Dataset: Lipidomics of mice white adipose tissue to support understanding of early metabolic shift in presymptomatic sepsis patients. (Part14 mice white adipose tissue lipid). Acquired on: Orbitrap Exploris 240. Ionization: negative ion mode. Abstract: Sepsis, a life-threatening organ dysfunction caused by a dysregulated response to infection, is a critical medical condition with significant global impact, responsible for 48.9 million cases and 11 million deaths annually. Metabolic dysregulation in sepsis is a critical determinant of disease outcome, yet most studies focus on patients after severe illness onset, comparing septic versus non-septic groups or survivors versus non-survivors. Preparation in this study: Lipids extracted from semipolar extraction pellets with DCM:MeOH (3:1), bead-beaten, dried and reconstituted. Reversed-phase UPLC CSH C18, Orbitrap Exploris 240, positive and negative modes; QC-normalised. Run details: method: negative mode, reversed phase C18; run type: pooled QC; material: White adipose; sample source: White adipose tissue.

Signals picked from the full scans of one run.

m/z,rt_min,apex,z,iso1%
1483.143,14.11,3.3e5,1,98
1284.099,14.11,3.3e5,-,-
1121.207,14.12,3.1e6,1,40
1151.191,14.12,1.7e6,1,110
1277.299,14.12,8.1e5,1,124
954.122,14.12,3.8e5,1,81
1402.228,14.12,3.5e5,-,-
1153.188,14.13,2.6e6,1,71
1229.204,14.13,2.1e6,-,-
935.112,14.13,1.2e6,1,79
1185.188,14.13,4.4e5,1,78
678.604,14.13,3.8e5,-,-
849.111,14.13,3.3e5,-,-
1204.096,14.13,3.1e5,-,-
1184.199,14.13,3.1e5,-,-
1230.205,14.15,2.7e6,1,96
726.608,14.15,9.0e5,-,-
1215.129,14.15,6.7e5,-,-
1150.141,14.15,4.5e5,-,-
1139.242,14.15,4.4e5,1,90
698.586,14.16,3.2e6,1,46
776.602,14.16,1.4e6,1,42
662.608,14.16,1.4e6,1,39
725.604,14.16,1.2e6,-,-
1206.080,14.16,5.3e5,1,66
1344.160,14.16,4.8e5,1,133
807.531,14.16,3.7e5,-,-
1421.174,14.16,3.4e5,1,116
1260.346,14.16,3.1e5,-,-
1319.256,14.17,1.2e6,1,101
389.076,14.17,1.1e6,-,-
435.081,14.17,5.5e5,-,-
1401.230,14.17,5.3e5,-,-
235.926,14.17,5.2e5,-,-
842.671,14.17,4.2e5,-,-
1092.121,14.17,3.7e5,-,-
756.590,14.17,3.1e5,-,-
521.082,14.18,2.8e6,1,45
682.599,14.18,1.6e6,1,48
1243.238,14.18,1.4e6,1,83
1241.239,14.18,8.7e5,1,119
1285.189,14.18,4.7e5,1,105
1361.203,14.18,3.4e5,1,127
672.570,14.18,3.0e5,-,-
1144.207,14.19,1.2e6,1,75
611.132,14.19,8.5e5,-,-
1143.207,14.19,7.5e5,-,-
1071.166,14.19,6.6e5,-,-
612.133,14.19,5.5e5,1,60
1074.166,14.19,3.6e5,-,-
1146.096,14.20,1.7e6,1,99
1145.095,14.20,1.5e6,-,-
1193.099,14.20,7.1e5,1,76
1191.100,14.20,4.9e5,1,110
1174.208,14.20,3.3e5,-,-
1101.190,14.21,2.1e6,1,61
1402.185,14.21,1.6e6,1,81
671.100,14.21,1.2e6,1,51
1474.124,14.21,8.3e5,1,139
1009.131,14.21,8.1e5,1,96
1335.304,14.21,5.8e5,1,109
596.101,14.21,5.4e5,-,-
1207.069,14.21,4.5e5,-,-
1419.239,14.21,4.5e5,-,-
1266.140,14.21,4.4e5,1,80
227.492,14.21,4.0e5,-,-
1426.338,14.21,4.0e5,-,-
226.966,14.21,3.9e5,-,-
1327.106,14.21,3.8e5,-,-
1416.252,14.21,3.6e5,-,-
1316.198,14.21,3.4e5,-,-
1353.191,14.22,3.2e6,-,-
298.047,14.22,2.5e6,-,-
299.044,14.22,2.1e6,-,-
1321.536,14.22,1.8e6,1,122
203.087,14.22,1.8e6,-,-
1323.490,14.22,1.7e6,-,-
1358.185,14.22,1.5e6,1,45
1347.322,14.22,1.4e6,-,-
1325.109,14.22,1.2e6,-,-
803.196,14.22,1.2e6,-,-
203.074,14.22,9.2e5,-,-
1420.242,14.22,8.4e5,1,113
1380.238,14.22,7.8e5,-,-
595.100,14.22,7.4e5,-,-
330.838,14.22,7.1e5,-,-
1366.214,14.22,6.9e5,-,-
1449.210,14.22,6.6e5,1,92
304.914,14.22,6.1e5,-,-
330.589,14.22,6.1e5,-,-
1428.324,14.22,5.0e5,1,94
331.087,14.22,4.9e5,-,-
227.022,14.22,4.8e5,-,-
330.338,14.22,4.7e5,-,-
201.071,14.22,4.6e5,-,-
789.073,14.22,4.4e5,-,-
734.630,14.22,4.4e5,-,-
805.194,14.22,4.4e5,-,-
1263.248,14.22,4.3e5,-,-
819.157,14.22,3.9e5,-,-
